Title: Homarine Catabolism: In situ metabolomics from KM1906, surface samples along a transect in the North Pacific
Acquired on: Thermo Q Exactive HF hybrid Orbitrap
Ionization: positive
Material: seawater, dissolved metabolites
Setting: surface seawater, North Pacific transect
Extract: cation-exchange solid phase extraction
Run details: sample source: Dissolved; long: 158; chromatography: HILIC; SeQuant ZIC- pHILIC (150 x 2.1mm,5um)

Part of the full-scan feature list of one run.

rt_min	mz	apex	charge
0.08	214.090	6.7e7	1
0.08	231.116	1.1e7	1
0.08	158.027	3.6e6	1
0.08	141.001	1.8e6	-
0.08	95.050	1.4e6	-
0.08	102.092	1.3e6	-
0.08	212.074	1.3e6	-
0.08	61.040	1.1e6	-
0.08	228.069	1.1e6	1
0.08	210.058	6.3e5	-
0.08	230.085	3.3e5	-
0.08	105.045	1.7e5	-
0.08	170.027	1.7e5	-
0.08	219.048	1.5e5	-
0.08	91.042	1.2e5	-
0.08	226.054	1.1e5	-
0.09	113.108	2.5e8	1
0.09	74.097	8.4e7	1
0.09	115.123	6.4e7	-
0.09	157.134	5.8e7	-
0.09	96.081	5.5e7	-
0.09	72.081	4.2e7	1
0.09	88.076	2.7e7	1
0.09	114.092	2.3e7	-
0.09	132.102	2.3e7	1
0.09	116.107	1.9e7	-
0.09	112.076	1.5e7	1
0.09	98.097	1.3e7	-
0.09	159.149	1.2e7	-
0.09	100.113	7.8e6	1
0.09	70.066	7.7e6	-
0.09	130.086	6.4e6	-
0.09	87.092	3.2e6	-
0.09	158.118	2.7e6	-
0.09	131.118	2.5e6	-
0.09	140.107	2.2e6	-
0.09	94.066	1.8e6	-
0.09	102.128	1.7e6	-
0.09	85.077	1.7e6	-
0.09	86.061	1.7e6	-
0.09	90.092	1.3e6	-
0.09	144.138	1.3e6	-
0.09	142.123	1.0e6	-
0.09	155.118	8.0e5	-
0.09	80.050	7.5e5	-
0.09	86.097	6.8e5	-
0.09	99.092	6.5e5	-
0.09	126.128	4.4e5	-
0.09	75.094	4.3e5	-
0.09	122.097	3.2e5	-
0.09	172.145	3.1e5	-
0.09	84.081	3.1e5	-
0.09	109.077	2.8e5	-
0.09	174.113	2.8e5	-
0.09	77.039	2.6e5	-
0.09	143.118	2.1e5	-
0.09	128.144	2.0e5	-
0.09	71.050	1.8e5	-
0.09	97.065	1.7e5	-
0.09	106.087	1.4e5	-
0.09	156.102	1.4e5	-
0.11	128.954	1.3e6	-
0.11	89.108	1.1e6	-
0.11	139.018	2.9e5	-
0.11	62.983	2.0e5	-
0.11	227.368	1.2e5	-
0.11	99.056	8.7e4	-
0.11	73.077	8.2e4	-
0.13	383.400	2.2e5	1
0.13	144.928	9.3e4	-
0.14	107.967	2.1e5	-
0.14	132.121	1.0e5	-
0.16	324.077	7.6e5	-
0.16	397.166	6.3e5	-
0.16	339.264	3.8e5	-
0.16	369.135	3.1e5	-
0.16	438.193	1.8e5	-
0.16	88.113	1.3e5	-
0.16	410.162	1.1e5	-
0.16	408.146	9.2e4	-
0.16	93.022	8.9e4	-
0.17	520.356	1.8e5	1
0.17	363.088	1.1e5	-
0.17	285.200	7.6e4	-
0.19	136.022	1.2e5	-
0.20	340.268	9.9e4	-
0.22	112.062	1.3e5	-
0.22	260.151	9.1e4	-
0.26	284.197	4.2e5	-
0.26	194.085	3.4e5	-
0.26	257.153	9.5e4	-
0.31	296.046	4.2e6	1
0.31	341.104	9.2e5	-
0.31	89.108	4.9e5	-
0.38	286.117	1.4e5	-
0.42	84.064	1.4e5	-
0.47	89.108	4.2e5	-
0.56	241.059	8.0e4	-
0.65	125.071	1.9e5	-
0.69	128.954	3.8e5	-
0.70	269.035	3.6e5	-
0.72	89.108	3.3e5	-
0.72	141.113	7.4e4	-
0.78	125.071	1.7e5	-
0.90	125.071	1.7e5	-
0.90	84.064	1.5e5	-
0.92	92.037	8.4e5	-
0.98	112.076	1.8e5	-
1.00	89.108	3.0e5	-
1.04	128.954	3.5e5	-
1.14	234.077	2.7e5	-
1.22	89.108	2.7e5	-
1.37	89.108	2.4e5	-
1.44	335.011	7.7e4	-
1.45	125.071	1.9e5	-
1.53	460.270	2.0e5	1
1.53	432.238	1.9e5	1
1.53	415.211	1.3e5	1
1.58	236.113	6.7e5	1
1.58	159.065	2.4e5	1
1.58	264.144	1.5e5	-
1.59	316.212	2.1e5	1
1.59	309.041	1.2e5	-
1.61	112.062	2.3e5	-
1.61	95.061	1.6e5	-
1.61	367.094	1.6e5	-
1.61	272.970	1.4e5	-
1.61	191.128	9.9e4	-
1.61	96.056	8.5e4	-
1.61	96.045	7.4e4	-
1.62	294.952	8.1e4	-
1.64	259.148	1.5e6	1
1.64	163.075	5.2e5	1
1.64	239.128	4.0e5	1
1.64	183.078	2.3e5	1
1.64	158.154	1.5e5	-
1.64	101.060	1.4e5	-
1.64	235.154	1.0e5	-
1.64	191.164	1.0e5	-
1.64	230.175	8.4e4	-
1.64	185.117	8.0e4	-
1.65	284.186	2.0e5	1
1.65	202.144	1.1e5	-
1.65	98.985	9.7e4	-
1.67	188.128	1.0e5	-
1.67	95.050	9.4e4	-
1.67	111.081	8.7e4	-
1.68	199.181	7.9e5	1
1.68	207.159	3.1e5	1
1.68	234.134	1.8e5	1
1.68	224.186	1.7e5	-
1.68	153.091	1.0e5	-
1.68	192.138	7.9e4	-
1.68	181.122	7.8e4	-
1.70	217.107	4.1e5	1
1.70	173.081	1.1e5	-
1.70	169.086	1.1e5	-
1.70	262.165	1.0e5	-
1.70	171.102	8.1e4	-
1.71	251.185	3.8e5	1
1.71	208.191	2.5e5	-
1.71	144.138	1.6e5	-
1.71	228.123	1.3e5	-
1.71	115.076	8.1e4	-
1.71	346.222	7.8e4	-
1.71	97.065	7.3e4	-
1.73	163.133	8.2e6	1
1.73	180.159	2.6e6	1
1.73	149.060	1.3e6	1
1.73	107.071	7.2e5	1
1.73	211.097	5.8e5	-
1.73	89.060	3.0e5	-
1.73	105.034	2.9e5	1
1.73	256.154	2.4e5	-
1.73	169.122	1.2e5	-
1.73	208.154	7.9e4	-
1.74	125.071	1.8e5	-
1.74	130.123	7.9e4	-
1.76	204.102	1.1e5	-
1.76	91.055	1.1e5	-
1.76	168.138	1.0e5	-
1.76	213.160	9.3e4	-
1.77	171.149	3.9e6	1
1.77	155.107	1.1e5	-
1.79	196.170	3.0e6	1
1.79	198.185	1.3e6	1
1.79	149.117	3.8e5	1
1.79	73.065	3.1e5	-
1.79	183.102	1.7e5	-
1.79	246.170	1.6e5	-
1.79	166.144	1.1e5	-
1.79	218.139	7.9e4	-
1.80	128.954	2.4e5	-
1.80	109.102	1.2e5	-
1.80	179.128	1.0e5	-
1.82	102.092	1.7e5	-
1.82	179.064	9.4e4	-
1.83	184.170	1.4e7	1
1.83	194.154	3.6e5	1
1.83	156.138	1.6e5	-
1.83	264.069	1.6e5	-
1.83	238.201	1.4e5	-
1.83	225.196	1.2e5	-
1.83	117.091	1.0e5	-
1.83	196.118	9.3e4	-
1.83	136.076	8.4e4	-
1.83	154.123	7.9e4	-
1.83	141.091	7.6e4	-
1.85	193.144	6.9e5	1
1.85	210.170	3.5e5	1
1.85	229.227	8.5e4	-
1.87	135.102	8.2e5	1
1.87	184.133	4.7e5	1
1.87	142.123	3.1e5	1
1.87	388.254	2.2e5	1
1.87	229.191	1.9e5	1
1.87	152.128	1.4e5	-
1.87	139.112	1.3e5	-
1.87	121.101	1.0e5	-
1.87	272.186	8.6e4	-
1.87	141.113	8.1e4	-
1.88	165.112	2.2e5	-
1.88	182.139	1.4e5	-
1.88	134.090	1.2e5	-
1.90	347.243	1.4e5	-
1.90	128.107	8.5e4	-
1.91	344.228	4.2e5	1
1.91	267.180	7.9e4	-
1.93	170.118	1.9e5	-
1.93	152.107	8.4e4	-
1.94	166.086	2.2e6	1
1.94	283.175	2.2e5	1
1.96	300.202	5.8e5	1
1.96	125.060	8.0e4	-
1.97	126.092	1.1e5	-
1.97	125.096	7.8e4	-
1.97	107.086	7.5e4	-
1.99	143.107	1.6e5	-
1.99	121.086	1.0e5	-
2.00	167.107	3.2e5	1
2.00	248.186	2.2e5	1
2.00	185.117	1.6e5	1
2.00	244.191	1.3e5	-
2.00	151.092	1.1e5	-
2.00	140.107	1.1e5	-
2.00	289.249	8.8e4	-
2.02	226.180	1.4e5	1
2.02	148.076	7.8e4	-
2.04	239.149	8.4e5	1
2.04	256.176	4.3e5	1
2.05	100.076	1.6e6	1
2.05	138.091	2.4e5	1
2.05	190.050	9.6e4	-
2.08	135.102	3.2e5	-
2.08	130.159	2.6e5	-
2.08	246.207	1.3e5	-
2.08	268.061	1.1e5	-
2.08	117.103	1.0e5	-
2.08	244.986	1.0e5	-
2.08	127.039	9.1e4	-
2.10	152.128	4.5e5	-
2.10	520.355	1.3e5	1
2.10	117.091	1.2e5	-
2.12	112.076	2.1e5	1
2.13	114.092	1.5e7	1
2.13	195.123	2.0e6	1
2.13	212.149	3.7e5	1
2.13	103.087	3.1e5	-
2.13	302.196	2.4e5	1
2.13	291.137	1.7e5	1
2.13	155.118	1.3e5	-
2.13	219.057	1.2e5	-
2.13	240.181	9.3e4	-
2.15	536.210	4.5e5	1
2.15	172.133	2.6e5	1
2.16	124.076	3.3e5	1
2.16	143.118	7.6e4	-
2.16	513.134	7.5e4	-
2.18	135.097	5.0e5	1
2.18	286.012	8.2e4	-
2.19	195.113	1.3e5	-
2.19	181.026	8.5e4	-
2.22	202.180	2.1e6	1
2.22	227.175	1.6e6	1
2.22	154.050	3.1e5	-
2.22	146.060	2.0e5	-
2.22	151.092	9.0e4	-
2.24	158.118	5.1e5	1
2.24	110.060	3.7e5	-
2.24	98.061	2.6e5	-
2.24	196.154	2.3e5	-
2.24	194.118	2.0e5	-
2.24	172.097	2.0e5	-
2.24	198.149	1.8e5	-
2.24	187.144	1.6e5	-
2.24	206.081	1.4e5	-
2.24	116.017	1.4e5	-
2.24	155.107	1.2e5	-
2.24	216.159	1.2e5	-
2.24	139.087	1.2e5	-
2.24	200.128	1.1e5	-
2.24	169.097	1.1e5	-
2.24	188.128	1.0e5	-
2.24	169.102	9.6e4	-
2.24	181.097	8.5e4	-
2.24	182.118	8.1e4	-
2.24	137.071	8.0e4	-
2.24	171.102	7.5e4	-
2.24	222.112	7.4e4	-
2.26	247.167	5.2e6	1
2.26	151.097	2.8e6	1
2.26	124.087	2.4e6	1
2.26	168.123	1.8e6	1
2.26	239.139	1.5e6	1
2.26	284.197	1.0e6	1
2.26	174.055	9.9e5	1
2.26	88.040	6.9e5	-
2.26	150.076	6.5e5	-
2.26	156.102	2.0e5	-
2.26	186.113	1.9e5	-
2.26	89.060	1.8e5	-
2.26	180.102	1.4e5	-
2.26	142.086	1.2e5	-
2.26	95.086	1.2e5	-
2.26	206.140	1.1e5	-
2.26	261.121	1.1e5	-
2.26	188.071	1.0e5	-
2.26	152.071	1.0e5	-
2.26	248.164	1.0e5	-
2.26	208.097	9.6e4	-
2.26	213.123	9.5e4	-
2.26	195.134	8.8e4	-
2.26	211.108	8.7e4	-
2.26	154.086	8.4e4	-
2.26	133.086	7.9e4	-
2.26	328.197	7.5e4	-
2.27	144.102	5.9e5	1
2.27	230.248	7.4e4	-
2.33	125.071	4.1e5	1
2.33	225.207	1.3e5	-
2.33	119.061	1.0e5	-
2.33	141.113	8.8e4	-
2.35	62.982	1.0e5	-
2.37	87.092	4.1e5	-
2.37	89.108	2.8e5	1
2.38	112.062	1.9e5	-
2.38	111.056	8.7e4	-
2.41	140.034	2.2e5	1
2.45	128.954	3.7e5	-
2.45	141.113	9.5e4	-
2.46	96.045	3.1e5	-
2.48	89.071	2.1e5	-
2.51	359.243	1.4e5	-
2.52	144.982	4.0e5	-
2.52	146.980	2.0e5	-
2.52	314.185	1.5e5	-
2.52	158.081	1.1e5	-
2.52	315.191	7.3e4	-
2.56	146.060	9.2e4	-
2.57	162.033	9.0e4	-
2.62	98.097	1.6e5	-
2.64	87.092	3.5e5	-
2.71	97.040	3.4e5	-
2.71	96.045	3.2e5	-
2.82	130.086	4.8e5	-
2.82	182.165	1.8e5	-
2.82	114.111	1.7e5	-
2.84	69.045	1.1e5	-
2.95	175.039	2.3e5	1
2.96	130.159	2.2e5	-
3.09	272.970	1.3e5	-
3.09	112.062	1.1e5	-
3.09	184.181	1.0e5	-
3.10	86.061	1.5e5	-
3.27	114.111	1.7e5	-
3.38	141.113	8.9e4	-
3.41	296.046	3.4e6	-
3.41	341.104	6.1e5	1
3.41	120.056	7.7e4	-
3.46	86.061	1.3e5	-
3.48	61.040	1.0e5	-
3.48	62.982	8.2e4	-
3.54	117.074	2.2e5	-
3.62	269.035	3.1e5	-
3.63	100.076	2.0e5	1
3.68	130.159	2.7e5	-
3.70	75.056	1.0e5	-
3.73	98.060	2.4e5	-
3.74	116.071	4.8e6	1
3.79	98.061	2.3e5	1
3.82	124.039	5.0e5	-
3.83	161.005	8.6e4	-
3.83	294.952	7.3e4	-
3.90	124.039	5.5e5	-
3.99	118.123	8.0e4	-
4.04	98.097	1.3e5	-
4.05	89.080	8.5e4	-
4.14	115.087	9.8e4	-
4.19	97.077	1.0e5	-
4.24	128.954	2.6e5	-
